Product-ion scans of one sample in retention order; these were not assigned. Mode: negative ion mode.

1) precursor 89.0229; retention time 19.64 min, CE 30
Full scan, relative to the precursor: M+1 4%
#m/z (Th),RelativeIntensity
89.023,1.000
71.243,0.152
60.992,0.102
81.412,0.060
59.012,0.055

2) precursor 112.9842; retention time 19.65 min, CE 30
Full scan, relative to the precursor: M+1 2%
#m/z (Th),RelativeIntensity
68.994,1.000
112.984,0.041

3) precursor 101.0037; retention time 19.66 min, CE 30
#m/z (Th),RelativeIntensity
101.004,1.000
95.243,0.129
93.643,0.115
50.213,0.114
72.662,0.106
57.143,0.099

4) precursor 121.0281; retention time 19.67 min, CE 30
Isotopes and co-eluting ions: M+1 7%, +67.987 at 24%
#m/z (Th),RelativeIntensity
121.028,1.000
97.718,0.052
94.960,0.047
54.194,0.046

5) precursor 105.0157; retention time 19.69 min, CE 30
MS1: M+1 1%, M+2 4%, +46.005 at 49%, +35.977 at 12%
#m/z (Th),RelativeIntensity
105.018,1.000
72.992,0.808
95.031,0.309
55.943,0.267

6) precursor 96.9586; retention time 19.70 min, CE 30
#m/z (Th),RelativeIntensity
96.958,1.000
78.957,0.126
79.956,0.042

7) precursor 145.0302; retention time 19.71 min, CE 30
#m/z (Th),RelativeIntensity
145.030,1.000
87.024,0.209
101.004,0.207
63.916,0.071

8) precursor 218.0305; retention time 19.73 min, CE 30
#m/z (Th),RelativeIntensity
218.031,1.000
112.984,0.137
71.094,0.043
87.005,0.035
159.858,0.034
86.009,0.030
68.994,0.026
127.868,0.024
189.022,0.023
90.914,0.015

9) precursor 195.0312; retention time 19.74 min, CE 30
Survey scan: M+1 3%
#m/z (Th),RelativeIntensity
160.840,1.000
89.003,0.733
96.958,0.410
130.991,0.329
116.998,0.307
193.015,0.295
61.009,0.293
195.030,0.233
190.999,0.200
148.982,0.125
92.928,0.095
119.014,0.090
164.037,0.081
147.010,0.071
60.013,0.058
79.008,0.055
128.907,0.053
56.984,0.052

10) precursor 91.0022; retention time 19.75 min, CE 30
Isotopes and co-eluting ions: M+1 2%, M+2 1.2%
#m/z (Th),RelativeIntensity
71.219,1.000
55.303,0.466

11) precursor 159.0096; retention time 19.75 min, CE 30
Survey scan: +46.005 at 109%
#m/z (Th),RelativeIntensity
159.010,1.000
130.983,0.282
101.004,0.191
100.008,0.092
102.987,0.073
114.988,0.066
130.017,0.047
59.012,0.029
121.936,0.026
75.007,0.023
81.945,0.022

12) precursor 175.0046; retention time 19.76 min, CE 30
#m/z (Th),RelativeIntensity
146.959,1.000
101.004,0.208
146.026,0.142
100.008,0.141
118.965,0.090
145.028,0.053
160.976,0.045
131.015,0.034
75.007,0.025

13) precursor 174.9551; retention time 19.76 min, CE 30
#m/z (Th),RelativeIntensity
146.959,1.000
101.004,0.230
100.008,0.116
146.026,0.105
118.965,0.076
145.028,0.057
160.976,0.045
131.015,0.032

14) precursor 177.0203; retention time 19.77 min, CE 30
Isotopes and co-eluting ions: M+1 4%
#m/z (Th),RelativeIntensity
101.004,1.000
175.004,0.201
146.026,0.188
78.957,0.152
100.007,0.127
141.868,0.096
177.019,0.084
131.014,0.068
92.994,0.048
113.001,0.047
158.925,0.040
174.009,0.022

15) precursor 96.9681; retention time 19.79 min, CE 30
#m/z (Th),RelativeIntensity
78.957,1.000
79.956,0.316

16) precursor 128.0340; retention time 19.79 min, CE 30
#m/z (Th),RelativeIntensity
128.034,1.000
71.532,0.529
116.078,0.244
60.582,0.238
51.724,0.228

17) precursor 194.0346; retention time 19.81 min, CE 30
#m/z (Th),RelativeIntensity
89.003,1.000
130.991,0.814
96.958,0.743
61.009,0.551
116.999,0.490
162.838,0.436
70.924,0.424
190.999,0.411
88.008,0.329
158.845,0.262
146.026,0.232
116.002,0.206
160.840,0.197
90.932,0.159
92.928,0.153
148.984,0.151
147.010,0.145
78.957,0.140
119.015,0.135

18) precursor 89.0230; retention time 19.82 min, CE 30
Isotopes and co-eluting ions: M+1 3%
#m/z (Th),RelativeIntensity
89.023,1.000
51.092,0.058
74.308,0.054
84.239,0.046

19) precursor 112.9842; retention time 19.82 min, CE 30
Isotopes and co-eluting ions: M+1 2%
#m/z (Th),RelativeIntensity
68.994,1.000
112.985,0.061

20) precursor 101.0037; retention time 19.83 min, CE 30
#m/z (Th),RelativeIntensity
101.004,1.000
72.166,0.106
82.983,0.078
64.170,0.074
67.559,0.069

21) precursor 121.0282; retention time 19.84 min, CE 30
#m/z (Th),RelativeIntensity
121.028,1.000
97.719,0.077
71.668,0.073
53.178,0.050
111.050,0.047
77.377,0.047
75.957,0.046
87.673,0.045
108.410,0.044
73.111,0.044

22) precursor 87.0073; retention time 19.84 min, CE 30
#m/z (Th),RelativeIntensity
87.008,1.000
58.069,0.302
52.714,0.288
56.243,0.276
52.155,0.273

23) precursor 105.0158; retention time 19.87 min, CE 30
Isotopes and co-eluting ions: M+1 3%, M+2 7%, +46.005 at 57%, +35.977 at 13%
#m/z (Th),RelativeIntensity
105.018,1.000
72.992,0.762
72.052,0.291

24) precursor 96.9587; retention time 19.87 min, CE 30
#m/z (Th),RelativeIntensity
96.958,1.000
78.957,0.135
79.956,0.040

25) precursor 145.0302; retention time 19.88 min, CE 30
#m/z (Th),RelativeIntensity
145.030,1.000
87.024,0.255
101.004,0.198
105.890,0.053
104.008,0.053
65.936,0.047

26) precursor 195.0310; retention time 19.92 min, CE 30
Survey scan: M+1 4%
#m/z (Th),RelativeIntensity
160.840,1.000
89.003,0.385
130.991,0.235
96.959,0.195
116.999,0.143
193.015,0.131
61.009,0.116
190.999,0.111
195.030,0.092
88.008,0.070
119.014,0.046
164.035,0.045
92.927,0.037
175.988,0.032
117.978,0.029
52.925,0.026

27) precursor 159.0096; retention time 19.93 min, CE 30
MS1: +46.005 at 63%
#m/z (Th),RelativeIntensity
159.010,1.000
101.004,0.171
130.983,0.170
100.007,0.099
114.988,0.037
102.987,0.034
130.017,0.027
72.992,0.020
131.984,0.020
144.095,0.017

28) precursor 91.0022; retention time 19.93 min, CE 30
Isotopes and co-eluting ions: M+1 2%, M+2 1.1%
#m/z (Th),RelativeIntensity
82.649,1.000
80.569,0.910
78.488,0.890
78.254,0.821

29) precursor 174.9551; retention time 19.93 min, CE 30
#m/z (Th),RelativeIntensity
146.959,1.000
101.004,0.316
100.007,0.159
146.026,0.144
145.029,0.126
118.965,0.073
131.014,0.048
75.007,0.035
72.992,0.028
160.976,0.025

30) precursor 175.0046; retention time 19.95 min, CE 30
#m/z (Th),RelativeIntensity
146.959,1.000
101.004,0.280
100.008,0.162
146.026,0.152
145.028,0.093
118.965,0.078
131.014,0.039
72.992,0.031
75.007,0.031
160.976,0.025

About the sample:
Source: Homo sapiens
MS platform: Agilent 6545 QTOF
Study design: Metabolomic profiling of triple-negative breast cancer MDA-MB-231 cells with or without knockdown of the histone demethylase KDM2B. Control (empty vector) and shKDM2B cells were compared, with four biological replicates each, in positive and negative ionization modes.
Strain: MDA-MB-231
Material: breast cancer cells
Extract: 80% methanol
Genotype: control (empty vector)
Sample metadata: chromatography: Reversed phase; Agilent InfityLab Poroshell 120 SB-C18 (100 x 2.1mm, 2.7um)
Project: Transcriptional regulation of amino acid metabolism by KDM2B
